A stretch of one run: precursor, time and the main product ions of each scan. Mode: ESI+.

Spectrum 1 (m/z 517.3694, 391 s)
strong (>30%): 184.0731 517.3723
medium (5-30%): 459.2524 258.1132 313.2780 427.2866 149.1050 229.1992 457.2748 212.0880 478.3035 315.2606 155.1045 515.2964 199.1487 296.1410
weak (<5%): 185.0784 241.9003 108.0834 368.2033 305.1536 245.1254

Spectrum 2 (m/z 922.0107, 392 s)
strong (>30%): 922.0081
medium (5-30%): 184.0738
weak (<5%): 789.9879 405.2902 518.3458 502.2796 485.2685 185.0715 737.5618 445.2950 521.3351 601.4167 634.4591 516.3134 528.9576 677.9644 919.5008

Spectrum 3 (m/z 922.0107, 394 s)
strong (>30%): 922.0096 184.0731
weak (<5%): 185.0781 591.8091 547.2484

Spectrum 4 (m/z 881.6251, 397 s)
strong (>30%): 184.0730
medium (5-30%): 412.2834 414.2991 430.2935 337.2542 415.3018 416.3132 185.0775 432.3143
weak (<5%): 341.2834

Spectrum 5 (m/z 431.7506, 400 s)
strong (>30%): 184.0734
medium (5-30%): 285.0755 349.1495 367.1577 245.0483 311.3007 163.0132 371.1850 125.0004 419.2589 185.0713 263.0617 109.1046
weak (<5%): 165.0929 275.0609 135.1147 257.0580 414.2964

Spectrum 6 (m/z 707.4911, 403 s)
strong (>30%): 184.0736 707.4916
medium (5-30%): 185.0764

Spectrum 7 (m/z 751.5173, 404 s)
strong (>30%): 184.0732 751.5159
medium (5-30%): 185.0768

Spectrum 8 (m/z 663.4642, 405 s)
strong (>30%): 184.0733 663.4648
weak (<5%): 185.0753

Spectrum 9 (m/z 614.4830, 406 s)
strong (>30%): 133.0850 184.0729 415.2525
medium (5-30%): 177.1116 221.1373 371.2297 416.2620 134.0894 611.3445 333.2368 185.0763 117.0891 239.1515 104.1075 327.2040 478.3254
weak (<5%): 302.2476 297.0653 309.2058 126.0014 347.1200 125.0070 183.2211 189.1387 161.1182 497.6612

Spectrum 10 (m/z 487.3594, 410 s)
strong (>30%): 487.3607
medium (5-30%): 184.0726 319.1086 375.1731 263.0446 376.1785
weak (<5%): 320.1140 321.1137 264.0484 124.9977 220.1104 146.9784 159.0319 157.1003 143.0178 222.0748 360.1240 108.9603 172.0334 181.0348 370.6958 105.1128 280.2152

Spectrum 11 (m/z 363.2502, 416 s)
strong (>30%): 363.2530
medium (5-30%): 209.1134 184.0709 251.0437 263.1599 98.9844 164.9914
weak (<5%): 108.0926 229.1278 333.2416 185.0874 361.2274 250.1649 275.0635 217.1076 135.0924 233.1669 317.2349

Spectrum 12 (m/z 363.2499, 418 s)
strong (>30%): 363.2514
medium (5-30%): 184.0738 209.1192
weak (<5%): 178.1665 311.2735 207.1174 280.1177 255.2384 112.0498

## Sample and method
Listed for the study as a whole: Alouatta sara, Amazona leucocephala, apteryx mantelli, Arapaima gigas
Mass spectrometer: maXis
Material: gall bladder
Order: primates
Extract: methanol (100%)
Method: positive ESI, C18, maXis qTOF
Study: BileAcid - AnimalExtracts 88 positive
